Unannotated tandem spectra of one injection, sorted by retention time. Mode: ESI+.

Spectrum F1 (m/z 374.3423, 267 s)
pic 329.048 / 100.0
pic 356.145 / 47.3
pic 357.232 / 30.7
pic 319.068 / 30.2
pic 318.100 / 24.6
pic 311.169 / 20.7
pic 255.153 / 17.5
pic 368.984 / 16.9
pic 225.022 / 12.5
pic 343.090 / 11.6

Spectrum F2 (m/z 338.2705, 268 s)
pic 320.305 / 100.0
pic 321.231 / 53.1
pic 293.105 / 47.3
pic 306.207 / 19.3
pic 283.222 / 17.0
pic 296.106 / 15.4
pic 184.217 / 14.1
pic 303.139 / 13.4
pic 198.144 / 12.0
pic 278.972 / 10.3

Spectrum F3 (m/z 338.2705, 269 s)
pic 320.190 / 100.0
pic 321.197 / 85.5
pic 293.197 / 83.0
pic 292.271 / 37.8
pic 283.144 / 25.8
pic 212.226 / 22.2
pic 310.179 / 20.5
pic 280.042 / 18.1
pic 159.066 / 17.8
pic 208.036 / 17.4

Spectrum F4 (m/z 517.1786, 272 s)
pic 517.178 / 100.0
pic 409.178 / 12.7
pic 455.140 / 11.8
pic 487.167 / 3.9

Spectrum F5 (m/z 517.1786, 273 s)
pic 455.085 / 100.0
pic 487.260 / 93.3
pic 409.190 / 77.7
pic 456.192 / 36.8
pic 499.087 / 36.6
pic 500.376 / 28.1
pic 410.213 / 14.6
pic 495.503 / 10.5
pic 457.393 / 9.1
pic 472.225 / 8.4

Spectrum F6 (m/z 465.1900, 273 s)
pic 433.158 / 100.0
pic 331.134 / 85.5
pic 387.197 / 63.4
pic 377.094 / 37.8
pic 213.054 / 36.1
pic 259.015 / 32.5
pic 369.186 / 19.3
pic 409.119 / 19.1
pic 117.011 / 8.1
pic 195.043 / 8.0

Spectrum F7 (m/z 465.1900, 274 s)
pic 433.142 / 100.0
pic 387.167 / 57.5
pic 409.077 / 42.9
pic 258.933 / 20.6
pic 212.960 / 6.8
pic 447.246 / 6.3
pic 331.156 / 4.3

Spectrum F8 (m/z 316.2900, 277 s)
pic 298.250 / 100.0
pic 299.161 / 57.9
pic 280.352 / 22.6
pic 271.149 / 18.9
pic 275.967 / 12.7
pic 256.161 / 12.5
pic 257.991 / 10.4
pic 255.200 / 9.2
pic 188.213 / 9.2
pic 253.267 / 8.5

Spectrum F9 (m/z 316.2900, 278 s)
pic 298.295 / 100.0
pic 307.272 / 39.3
pic 299.172 / 22.5
pic 280.318 / 13.8
pic 257.107 / 9.8
pic 256.294 / 8.7
pic 242.152 / 8.5
pic 308.098 / 6.2
pic 288.220 / 5.7
pic 202.062 / 5.7

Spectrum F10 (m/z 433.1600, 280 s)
pic 377.045 / 100.0
pic 320.856 / 85.4
pic 322.853 / 40.5
pic 415.191 / 24.9
pic 416.215 / 11.0
pic 318.957 / 9.6
pic 378.168 / 7.7
pic 347.027 / 6.9
pic 210.849 / 5.9
pic 147.051 / 5.8

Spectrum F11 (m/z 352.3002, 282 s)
pic 294.231 / 100.0
pic 334.179 / 47.0
pic 335.270 / 18.8
pic 324.147 / 8.9
pic 307.220 / 8.8
pic 336.234 / 6.7
pic 180.156 / 6.3
pic 262.209 / 6.1
pic 242.098 / 5.8
pic 279.289 / 5.2

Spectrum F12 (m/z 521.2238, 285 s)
pic 504.234 / 100.0
pic 463.271 / 40.4
pic 503.187 / 29.7
pic 521.224 / 11.5
pic 486.349 / 8.6
pic 464.070 / 6.9

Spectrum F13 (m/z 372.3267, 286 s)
pic 327.247 / 100.0
pic 355.282 / 68.1
pic 356.181 / 55.8
pic 309.245 / 47.9
pic 354.303 / 41.0
pic 317.142 / 30.3
pic 260.312 / 23.0
pic 357.435 / 15.9
pic 341.348 / 15.2
pic 337.383 / 11.8

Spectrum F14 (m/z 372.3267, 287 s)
pic 327.205 / 100.0
pic 356.045 / 74.1
pic 355.260 / 52.6
pic 354.310 / 37.6
pic 309.194 / 29.5
pic 317.213 / 27.2
pic 172.053 / 26.6
pic 295.225 / 25.6
pic 260.256 / 23.8
pic 357.037 / 23.6

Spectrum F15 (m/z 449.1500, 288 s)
pic 393.090 / 100.0
pic 337.026 / 33.0
pic 449.152 / 26.3
pic 260.995 / 8.3

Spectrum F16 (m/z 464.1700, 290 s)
pic 464.172 / 100.0
pic 408.109 / 44.1
pic 275.011 / 17.4
pic 407.106 / 11.1
pic 276.014 / 8.0
pic 229.004 / 5.6
pic 352.046 / 3.8
pic 435.174 / 3.5
pic 351.042 / 2.8
pic 183.043 / 2.4

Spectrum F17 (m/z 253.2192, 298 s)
pic 235.123 / 100.0
pic 217.157 / 28.4
pic 207.240 / 24.5
pic 141.011 / 12.4
pic 235.898 / 4.7

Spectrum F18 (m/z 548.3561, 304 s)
pic 391.170 / 100.0
pic 447.233 / 91.5
pic 548.357 / 61.7
pic 465.245 / 44.8
pic 503.298 / 43.5
pic 375.175 / 41.7
pic 409.181 / 24.5
pic 431.238 / 23.0
pic 521.308 / 21.6
pic 319.111 / 10.5

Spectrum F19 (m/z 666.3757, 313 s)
pic 621.315 / 100.0
pic 509.189 / 39.5
pic 565.253 / 14.5
pic 335.180 / 9.8
pic 279.117 / 9.1
pic 271.208 / 6.9
pic 453.128 / 5.0

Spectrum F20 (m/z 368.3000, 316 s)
pic 198.114 / 100.0
pic 350.205 / 48.8
pic 332.224 / 26.4
pic 283.699 / 19.3
pic 124.831 / 16.5
pic 189.054 / 15.6
pic 141.153 / 14.4

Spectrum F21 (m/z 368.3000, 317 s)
pic 350.333 / 100.0
pic 351.278 / 81.1
pic 323.312 / 48.7
pic 327.126 / 42.6
pic 198.154 / 23.2
pic 292.363 / 19.6
pic 305.218 / 16.2
pic 336.153 / 15.9
pic 322.307 / 13.8
pic 310.185 / 12.9

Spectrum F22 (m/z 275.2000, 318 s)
pic 247.188 / 100.0
pic 257.173 / 68.0
pic 179.155 / 27.7
pic 177.092 / 14.6
pic 229.261 / 13.0
pic 239.206 / 7.7
pic 149.129 / 6.5
pic 258.259 / 6.3
pic 127.133 / 5.7
pic 215.274 / 4.9

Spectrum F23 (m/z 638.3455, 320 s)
pic 582.251 / 100.0
pic 526.188 / 53.3
pic 393.090 / 36.7
pic 337.026 / 26.9
pic 394.094 / 23.5
pic 525.184 / 21.6
pic 581.245 / 12.6
pic 470.122 / 12.2
pic 338.032 / 12.0
pic 495.534 / 6.7

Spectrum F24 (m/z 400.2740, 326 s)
pic 300.172 / 100.0
pic 323.160 / 59.4
pic 299.237 / 41.2
pic 355.376 / 34.4
pic 368.321 / 28.4
pic 382.246 / 27.1
pic 337.315 / 21.6
pic 200.211 / 19.5
pic 383.275 / 17.8
pic 199.087 / 17.2

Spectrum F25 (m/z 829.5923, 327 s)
pic 219.120 / 100.0
pic 812.436 / 18.7
pic 771.868 / 15.9
pic 334.057 / 12.0
pic 711.017 / 10.8
pic 774.620 / 10.5
pic 744.421 / 8.7
pic 784.955 / 7.4
pic 508.159 / 5.8
pic 798.599 / 5.7

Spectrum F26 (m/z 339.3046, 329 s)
pic 321.294 / 100.0
pic 276.256 / 86.7
pic 322.325 / 47.8
pic 294.292 / 25.1
pic 307.096 / 24.8
pic 267.227 / 20.0
pic 265.207 / 15.1
pic 307.988 / 11.9
pic 279.319 / 8.7
pic 303.342 / 7.8

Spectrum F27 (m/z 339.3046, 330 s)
pic 321.224 / 100.0
pic 276.224 / 99.7
pic 294.261 / 39.5
pic 322.300 / 38.7
pic 307.166 / 23.6
pic 267.183 / 22.5
pic 265.304 / 11.7
pic 309.353 / 11.4
pic 308.088 / 11.1
pic 323.296 / 10.3

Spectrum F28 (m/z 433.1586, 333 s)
pic 377.043 / 100.0
pic 320.976 / 41.4
pic 279.053 / 30.2
pic 244.946 / 15.2
pic 215.056 / 11.7
pic 223.002 / 10.4
pic 335.136 / 6.0

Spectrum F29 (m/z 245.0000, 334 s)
pic 163.019 / 100.0
pic 227.159 / 41.2
pic 147.137 / 38.9
pic 203.174 / 20.5
pic 187.213 / 13.0
pic 151.081 / 10.2
pic 98.979 / 9.8
pic 213.162 / 8.5
pic 217.141 / 7.5
pic 135.164 / 7.3

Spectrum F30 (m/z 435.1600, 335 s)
pic 378.087 / 100.0
pic 379.058 / 74.6
pic 435.165 / 39.8
pic 322.022 / 33.8
pic 280.078 / 30.6
pic 322.974 / 30.0
pic 377.108 / 28.9
pic 321.027 / 22.0
pic 281.073 / 15.9
pic 279.093 / 15.9

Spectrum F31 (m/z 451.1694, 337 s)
pic 244.958 / 100.0
pic 395.117 / 74.2
pic 199.001 / 13.3
pic 433.208 / 4.7

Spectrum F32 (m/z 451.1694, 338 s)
pic 244.966 / 100.0
pic 395.074 / 73.0
pic 198.984 / 13.0

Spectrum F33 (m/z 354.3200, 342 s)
pic 103.072 / 100.0
pic 337.176 / 49.1
pic 175.099 / 41.8
pic 336.230 / 38.2
pic 309.129 / 37.5
pic 291.275 / 30.9
pic 266.992 / 17.9
pic 319.249 / 14.6
pic 310.138 / 7.9
pic 322.272 / 6.8

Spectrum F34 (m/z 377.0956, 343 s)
pic 321.014 / 100.0
pic 279.083 / 32.4
pic 359.220 / 12.2
pic 345.157 / 9.5
pic 223.056 / 7.5
pic 215.064 / 6.4

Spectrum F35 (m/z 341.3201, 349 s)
pic 323.257 / 100.0
pic 278.280 / 92.1
pic 269.218 / 33.0
pic 324.320 / 26.1
pic 296.271 / 18.7
pic 313.323 / 10.2
pic 251.251 / 9.1
pic 309.196 / 8.9
pic 295.313 / 8.0
pic 241.226 / 7.4

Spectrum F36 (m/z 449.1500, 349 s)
pic 393.090 / 100.0
pic 449.152 / 31.6
pic 337.026 / 30.1
pic 260.995 / 9.9

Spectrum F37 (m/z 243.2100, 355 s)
pic 173.085 / 100.0
pic 187.119 / 98.5
pic 159.062 / 50.3
pic 201.138 / 41.3
pic 161.157 / 33.6
pic 131.030 / 32.8
pic 145.022 / 29.3
pic 215.189 / 27.4
pic 147.136 / 23.1
pic 121.029 / 20.7

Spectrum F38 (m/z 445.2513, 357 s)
pic 429.070 / 100.0
pic 340.983 / 12.4
pic 427.293 / 9.8
pic 337.157 / 8.4
pic 436.887 / 6.1
pic 335.220 / 5.2
pic 400.330 / 5.2
pic 325.960 / 4.9

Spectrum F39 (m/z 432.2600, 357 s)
pic 387.166 / 100.0
pic 377.061 / 35.3
pic 320.984 / 14.4
pic 279.084 / 11.2
pic 245.023 / 5.6
pic 215.103 / 4.1

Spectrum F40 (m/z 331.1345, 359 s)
pic 275.038 / 100.0
pic 174.995 / 68.1
pic 231.035 / 42.6
pic 83.058 / 10.3
pic 226.986 / 9.6
pic 180.957 / 6.6

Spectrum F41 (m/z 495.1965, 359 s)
pic 331.134 / 100.0
pic 433.158 / 80.5
pic 479.049 / 76.5
pic 439.207 / 76.2
pic 383.144 / 66.5
pic 377.094 / 65.0
pic 369.186 / 44.0
pic 181.028 / 33.2
pic 387.196 / 32.0
pic 327.081 / 27.3

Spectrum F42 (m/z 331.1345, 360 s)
pic 275.027 / 100.0
pic 174.979 / 70.8
pic 231.007 / 44.0
pic 83.079 / 10.2
pic 227.011 / 9.9
pic 180.991 / 7.0
pic 101.071 / 4.2

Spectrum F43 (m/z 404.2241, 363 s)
pic 386.301 / 100.0
pic 359.256 / 83.7
pic 387.316 / 71.6
pic 341.248 / 23.8
pic 372.123 / 18.3
pic 284.233 / 14.1
pic 274.005 / 14.0
pic 315.690 / 12.0
pic 191.064 / 9.6
pic 259.188 / 9.2

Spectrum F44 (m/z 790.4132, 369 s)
pic 475.315 / 100.0
pic 772.439 / 64.3
pic 547.182 / 58.4
pic 773.489 / 56.8
pic 591.567 / 56.7
pic 625.648 / 49.0
pic 760.188 / 46.6
pic 404.113 / 44.3
pic 407.034 / 42.5
pic 723.769 / 40.5

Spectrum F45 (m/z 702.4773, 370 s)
pic 316.263 / 100.0
pic 298.341 / 29.0
pic 387.279 / 19.4
pic 684.436 / 11.3
pic 364.354 / 8.9
pic 694.570 / 7.7
pic 280.243 / 7.3
pic 317.125 / 5.3
pic 677.960 / 5.2
pic 642.343 / 4.8

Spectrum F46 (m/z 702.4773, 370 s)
pic 316.217 / 100.0
pic 298.288 / 20.8
pic 364.404 / 14.9
pic 387.288 / 10.3
pic 541.282 / 6.3
pic 452.351 / 6.2
pic 390.207 / 6.2
pic 280.297 / 5.5
pic 658.032 / 5.1
pic 621.470 / 4.5

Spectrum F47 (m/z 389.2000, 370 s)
pic 333.139 / 100.0
pic 332.137 / 29.3
pic 389.203 / 18.8
pic 175.016 / 6.2
pic 277.076 / 5.8
pic 331.128 / 4.4

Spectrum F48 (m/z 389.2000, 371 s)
pic 333.151 / 100.0
pic 332.161 / 70.4
pic 331.173 / 12.7

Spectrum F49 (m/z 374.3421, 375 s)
pic 356.247 / 100.0
pic 357.273 / 94.1
pic 329.241 / 73.4
pic 255.221 / 56.4
pic 374.342 / 35.6
pic 284.190 / 30.0
pic 314.178 / 23.3
pic 311.374 / 20.8
pic 319.270 / 20.7
pic 297.164 / 17.2

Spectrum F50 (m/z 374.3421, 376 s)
pic 329.222 / 100.0
pic 357.269 / 85.5
pic 311.283 / 53.7
pic 255.238 / 53.6
pic 342.188 / 39.7
pic 356.335 / 37.4
pic 358.172 / 27.4
pic 286.352 / 20.8
pic 319.142 / 18.9
pic 318.204 / 14.4

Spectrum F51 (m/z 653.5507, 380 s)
pic 636.436 / 100.0
pic 635.573 / 60.3
pic 597.363 / 35.9
pic 338.350 / 24.3
pic 598.281 / 21.6
pic 463.167 / 19.8
pic 637.362 / 14.3
pic 618.231 / 14.2
pic 409.359 / 12.2
pic 524.104 / 11.5

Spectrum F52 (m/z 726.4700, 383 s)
pic 708.669 / 100.0
pic 339.421 / 49.4
pic 668.439 / 25.8
pic 718.363 / 24.9
pic 384.331 / 23.2
pic 717.327 / 16.6
pic 667.417 / 16.1
pic 364.405 / 15.9
pic 509.245 / 15.1
pic 696.401 / 15.1

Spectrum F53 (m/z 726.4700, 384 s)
pic 709.427 / 100.0
pic 708.561 / 81.1
pic 509.396 / 51.2
pic 667.432 / 43.3
pic 338.334 / 39.6
pic 364.364 / 27.1
pic 690.399 / 26.6
pic 366.233 / 26.3
pic 339.394 / 22.0
pic 668.413 / 20.8

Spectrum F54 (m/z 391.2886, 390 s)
pic 297.128 / 100.0
pic 149.025 / 23.4
pic 241.065 / 11.4

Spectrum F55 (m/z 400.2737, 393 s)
pic 300.252 / 100.0
pic 299.193 / 48.8
pic 323.076 / 48.6
pic 368.289 / 39.4
pic 382.243 / 39.2
pic 355.345 / 29.8
pic 383.251 / 22.7
pic 199.111 / 20.5
pic 337.268 / 12.2
pic 326.326 / 10.8

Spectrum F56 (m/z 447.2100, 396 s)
pic 391.130 / 100.0
pic 353.169 / 62.9
pic 392.174 / 4.1

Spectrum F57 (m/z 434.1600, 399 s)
pic 378.073 / 100.0
pic 377.073 / 96.5
pic 389.213 / 52.7
pic 321.019 / 41.3
pic 280.102 / 34.7
pic 279.058 / 30.5
pic 322.034 / 30.4
pic 244.948 / 21.2
pic 222.981 / 12.6
pic 215.101 / 12.2

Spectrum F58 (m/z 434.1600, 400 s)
pic 378.087 / 100.0
pic 377.090 / 91.7
pic 389.188 / 49.6
pic 321.050 / 43.5
pic 279.091 / 39.4
pic 280.174 / 33.2
pic 322.035 / 24.9
pic 244.966 / 23.6
pic 223.071 / 12.9
pic 215.187 / 12.5

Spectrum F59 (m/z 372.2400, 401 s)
pic 327.121 / 100.0
pic 355.271 / 76.7
pic 336.257 / 53.9
pic 354.221 / 50.9
pic 356.113 / 44.4
pic 323.216 / 39.7
pic 309.233 / 28.4
pic 259.272 / 13.5
pic 322.092 / 12.2
pic 372.235 / 10.1

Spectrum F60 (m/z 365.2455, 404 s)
pic 318.243 / 100.0
pic 334.238 / 23.6
pic 234.149 / 17.2
pic 220.133 / 12.5

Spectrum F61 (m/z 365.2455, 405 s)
pic 318.260 / 100.0
pic 334.250 / 85.0
pic 234.225 / 10.2
pic 220.090 / 6.9

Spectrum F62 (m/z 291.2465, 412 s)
pic 273.178 / 100.0
pic 274.176 / 71.8
pic 263.169 / 21.2
pic 235.190 / 19.9
pic 256.258 / 18.2
pic 245.184 / 17.6
pic 231.178 / 17.1
pic 255.208 / 14.4
pic 259.170 / 14.1
pic 151.055 / 13.4

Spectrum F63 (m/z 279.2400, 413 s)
pic 262.169 / 100.0
pic 261.148 / 96.8
pic 244.168 / 39.1
pic 243.205 / 25.8
pic 205.018 / 22.6
pic 165.154 / 11.4
pic 223.181 / 10.7
pic 149.105 / 10.5
pic 195.078 / 10.4
pic 109.120 / 10.0

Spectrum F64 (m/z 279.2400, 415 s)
pic 261.192 / 100.0
pic 262.227 / 78.1
pic 243.211 / 29.4
pic 244.211 / 28.7
pic 205.137 / 15.9
pic 151.095 / 11.3
pic 149.019 / 11.3
pic 223.170 / 10.3
pic 195.220 / 8.6
pic 165.213 / 8.3

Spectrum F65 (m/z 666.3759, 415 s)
pic 621.316 / 100.0
pic 509.190 / 40.5
pic 565.253 / 15.0
pic 279.117 / 9.5
pic 335.180 / 9.2
pic 453.127 / 7.8
pic 271.208 / 7.6
pic 433.157 / 5.8

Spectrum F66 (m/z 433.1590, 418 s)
pic 377.084 / 100.0
pic 388.190 / 77.9
pic 320.998 / 36.6
pic 279.084 / 31.3
pic 387.170 / 19.1
pic 244.963 / 12.7
pic 222.997 / 10.8
pic 215.155 / 9.1
pic 335.225 / 8.5
pic 415.185 / 4.4

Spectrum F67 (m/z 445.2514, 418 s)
pic 429.086 / 100.0
pic 427.303 / 17.0
pic 399.336 / 8.9
pic 400.228 / 4.5

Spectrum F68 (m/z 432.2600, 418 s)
pic 387.197 / 100.0
pic 331.134 / 80.1
pic 377.095 / 5.9
pic 245.000 / 5.0

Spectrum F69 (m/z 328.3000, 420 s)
pic 98.985 / 100.0
pic 244.063 / 37.9
pic 216.895 / 19.0
pic 165.072 / 14.9
pic 281.045 / 13.7
pic 95.984 / 13.6
pic 186.020 / 13.5
pic 116.852 / 12.2
pic 287.087 / 12.1
pic 133.947 / 11.0

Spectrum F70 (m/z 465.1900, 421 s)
pic 433.158 / 100.0
pic 331.134 / 92.0
pic 387.197 / 62.0
pic 377.095 / 37.3
pic 465.184 / 21.1
pic 369.186 / 16.5
pic 409.121 / 15.5
pic 117.011 / 6.6
pic 321.032 / 6.0
pic 447.174 / 5.0

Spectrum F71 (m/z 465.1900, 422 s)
pic 433.134 / 100.0
pic 387.170 / 61.5
pic 409.104 / 42.1
pic 447.237 / 6.3
pic 259.031 / 4.5
pic 331.219 / 4.3

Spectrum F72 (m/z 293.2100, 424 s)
pic 275.195 / 100.0
pic 276.185 / 50.9
pic 258.203 / 43.9
pic 223.153 / 19.5
pic 247.203 / 17.2
pic 261.151 / 11.9
pic 170.099 / 7.0
pic 171.107 / 6.4
pic 257.262 / 6.2
pic 240.122 / 5.0

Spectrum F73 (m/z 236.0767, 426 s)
pic 219.026 / 100.0
pic 217.248 / 27.6
pic 194.896 / 14.6
pic 163.084 / 7.5
pic 179.996 / 7.0
pic 110.138 / 5.6
pic 137.032 / 5.5
pic 190.085 / 4.9
pic 193.995 / 4.6

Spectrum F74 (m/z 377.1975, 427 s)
pic 345.154 / 100.0
pic 359.203 / 93.7
pic 321.014 / 15.7
pic 301.156 / 7.9
pic 346.144 / 5.5
pic 360.311 / 5.5
pic 305.224 / 4.5

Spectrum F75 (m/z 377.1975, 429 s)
pic 345.177 / 100.0
pic 359.171 / 73.6
pic 320.982 / 11.5
pic 360.277 / 6.3
pic 301.189 / 4.9

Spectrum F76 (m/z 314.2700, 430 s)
pic 296.268 / 100.0
pic 297.210 / 19.2
pic 279.189 / 11.6
pic 278.273 / 11.5
pic 269.184 / 7.6
pic 261.193 / 4.4

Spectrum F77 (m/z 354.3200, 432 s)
pic 103.087 / 100.0
pic 337.334 / 97.4
pic 266.988 / 78.7
pic 175.111 / 77.9
pic 336.279 / 77.4
pic 298.250 / 63.8
pic 322.214 / 27.8
pic 309.355 / 27.8
pic 295.247 / 24.3
pic 299.278 / 14.1

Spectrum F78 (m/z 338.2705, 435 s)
pic 320.286 / 100.0
pic 321.185 / 94.1
pic 293.237 / 54.8
pic 303.354 / 24.6
pic 306.179 / 18.6
pic 275.249 / 16.4
pic 292.073 / 11.8
pic 302.254 / 11.4
pic 279.214 / 11.1
pic 282.051 / 10.1

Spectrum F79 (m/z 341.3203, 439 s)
pic 269.199 / 100.0
pic 323.281 / 60.1

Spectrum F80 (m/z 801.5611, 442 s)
pic 219.118 / 100.0
pic 784.570 / 33.4
pic 783.780 / 14.1
pic 728.535 / 7.6
pic 560.324 / 5.2
pic 203.157 / 4.3

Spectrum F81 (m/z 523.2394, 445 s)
pic 481.298 / 100.0
pic 465.194 / 82.1
pic 505.100 / 75.0
pic 494.317 / 70.9
pic 493.472 / 29.2
pic 480.256 / 22.9
pic 506.097 / 15.4
pic 514.431 / 14.4
pic 466.350 / 13.4
pic 452.083 / 11.2

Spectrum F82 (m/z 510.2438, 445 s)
pic 433.158 / 100.0
pic 331.133 / 92.5
pic 387.196 / 64.6
pic 377.095 / 35.4
pic 465.184 / 25.7
pic 409.121 / 14.1
pic 369.186 / 13.9
pic 117.011 / 5.9
pic 321.031 / 5.7
pic 447.173 / 5.2

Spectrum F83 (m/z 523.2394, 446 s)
pic 481.283 / 100.0
pic 505.125 / 77.3
pic 465.130 / 75.0
pic 494.185 / 61.8
pic 480.173 / 25.6
pic 467.229 / 25.5
pic 506.110 / 16.6
pic 492.942 / 10.4
pic 466.124 / 10.0
pic 449.046 / 6.5

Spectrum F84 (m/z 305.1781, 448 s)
pic 287.152 / 100.0
pic 288.178 / 51.8
pic 273.043 / 37.5
pic 151.100 / 36.6
pic 245.146 / 28.3
pic 277.193 / 22.6
pic 259.156 / 18.6
pic 249.092 / 18.0
pic 231.181 / 14.1
pic 133.004 / 10.5

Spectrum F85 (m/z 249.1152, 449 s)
pic 217.058 / 100.0
pic 231.179 / 46.8
pic 193.125 / 13.0
pic 221.091 / 12.7
pic 207.181 / 7.2
pic 203.168 / 5.5
pic 189.169 / 5.1
pic 205.134 / 4.8
pic 213.131 / 4.6

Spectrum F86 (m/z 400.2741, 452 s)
pic 300.191 / 100.0
pic 323.170 / 82.9
pic 368.351 / 70.3
pic 299.192 / 62.8
pic 382.171 / 33.0
pic 383.150 / 19.1
pic 337.312 / 15.7
pic 199.063 / 14.4
pic 267.172 / 13.7
pic 321.691 / 6.9

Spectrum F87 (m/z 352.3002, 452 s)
pic 99.912 / 100.0
pic 259.095 / 95.6
pic 153.167 / 93.5
pic 239.804 / 76.9
pic 168.078 / 74.1
pic 92.892 / 67.5

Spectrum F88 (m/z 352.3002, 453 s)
pic 294.298 / 100.0
pic 334.209 / 64.2
pic 335.231 / 57.7
pic 289.170 / 18.2
pic 320.318 / 11.7
pic 317.301 / 11.5
pic 292.260 / 8.6
pic 306.339 / 8.3
pic 194.165 / 7.9
pic 153.058 / 7.4

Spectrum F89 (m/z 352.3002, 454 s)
pic 334.239 / 100.0
pic 294.221 / 92.1
pic 335.281 / 88.7
pic 320.305 / 30.3
pic 282.296 / 27.0
pic 306.736 / 23.6
pic 289.197 / 19.6
pic 204.253 / 14.9
pic 293.157 / 13.1
pic 343.243 / 11.1

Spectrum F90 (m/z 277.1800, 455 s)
pic 231.214 / 100.0
pic 259.223 / 71.1
pic 179.079 / 26.7
pic 260.237 / 24.6
pic 241.205 / 12.0
pic 133.089 / 11.0
pic 221.154 / 9.4
pic 249.176 / 8.4
pic 165.156 / 8.2
pic 161.062 / 5.8

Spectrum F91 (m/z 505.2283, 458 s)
pic 488.127 / 100.0
pic 486.966 / 64.4
pic 473.209 / 16.8
pic 283.132 / 16.6
pic 449.154 / 15.4
pic 390.307 / 15.3
pic 459.321 / 12.5
pic 341.234 / 12.2
pic 401.103 / 11.8
pic 445.290 / 10.1

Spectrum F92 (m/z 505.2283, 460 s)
pic 488.341 / 100.0
pic 487.569 / 95.4
pic 486.577 / 32.6
pic 442.425 / 31.4
pic 496.490 / 29.3
pic 461.211 / 26.2
pic 449.223 / 19.1
pic 462.357 / 17.9
pic 347.304 / 12.5
pic 445.379 / 12.4

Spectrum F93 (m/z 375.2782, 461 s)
pic 357.236 / 100.0
pic 319.124 / 22.1
pic 329.321 / 18.9
pic 311.302 / 16.3
pic 315.327 / 15.5
pic 330.201 / 11.4
pic 339.315 / 10.6
pic 358.210 / 8.4
pic 343.242 / 6.8
pic 359.313 / 4.8

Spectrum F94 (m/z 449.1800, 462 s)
pic 393.116 / 100.0
pic 449.177 / 40.0
pic 392.114 / 29.6
pic 389.117 / 6.7
pic 337.052 / 5.9
pic 417.113 / 5.1

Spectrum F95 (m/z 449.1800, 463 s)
pic 393.114 / 100.0
pic 392.172 / 97.3
pic 391.204 / 20.4
pic 393.767 / 4.1

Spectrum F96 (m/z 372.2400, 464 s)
pic 354.277 / 100.0
pic 323.122 / 94.6
pic 356.135 / 93.4
pic 355.255 / 89.5
pic 327.146 / 64.1
pic 336.385 / 34.0
pic 260.206 / 27.0
pic 309.249 / 25.5
pic 329.986 / 21.9
pic 340.198 / 20.0

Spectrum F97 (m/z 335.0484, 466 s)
pic 279.137 / 100.0
pic 317.277 / 97.2
pic 303.201 / 90.9
pic 195.152 / 40.3
pic 83.103 / 35.5
pic 161.085 / 33.3
pic 243.154 / 26.7
pic 223.132 / 25.6
pic 318.236 / 25.4
pic 277.303 / 18.5

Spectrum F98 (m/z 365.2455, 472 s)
pic 318.243 / 100.0
pic 239.139 / 30.1
pic 334.238 / 26.1
pic 365.244 / 22.5
pic 250.144 / 8.9
pic 165.114 / 7.4
pic 220.133 / 5.5
pic 221.128 / 5.4

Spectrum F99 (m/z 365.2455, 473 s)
pic 334.238 / 100.0
pic 318.258 / 97.4
pic 239.114 / 34.6
pic 195.090 / 4.2

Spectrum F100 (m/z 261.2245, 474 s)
pic 243.209 / 100.0
pic 163.123 / 15.1
pic 149.171 / 10.7
pic 177.144 / 9.3
pic 135.101 / 6.7
pic 161.160 / 6.0
pic 147.089 / 5.7
pic 233.234 / 4.8
pic 173.168 / 4.5
pic 187.100 / 4.1

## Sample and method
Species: Mus musculus
Acquired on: LTQ Orbitrap Velos
Preparation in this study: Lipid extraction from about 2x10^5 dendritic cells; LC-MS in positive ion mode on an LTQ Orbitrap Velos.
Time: 12 h
Treatment: mock inoculum
Method: lipidomics, positive mode, LTQ Orbitrap Velos
Material: dendritic cells
Dataset: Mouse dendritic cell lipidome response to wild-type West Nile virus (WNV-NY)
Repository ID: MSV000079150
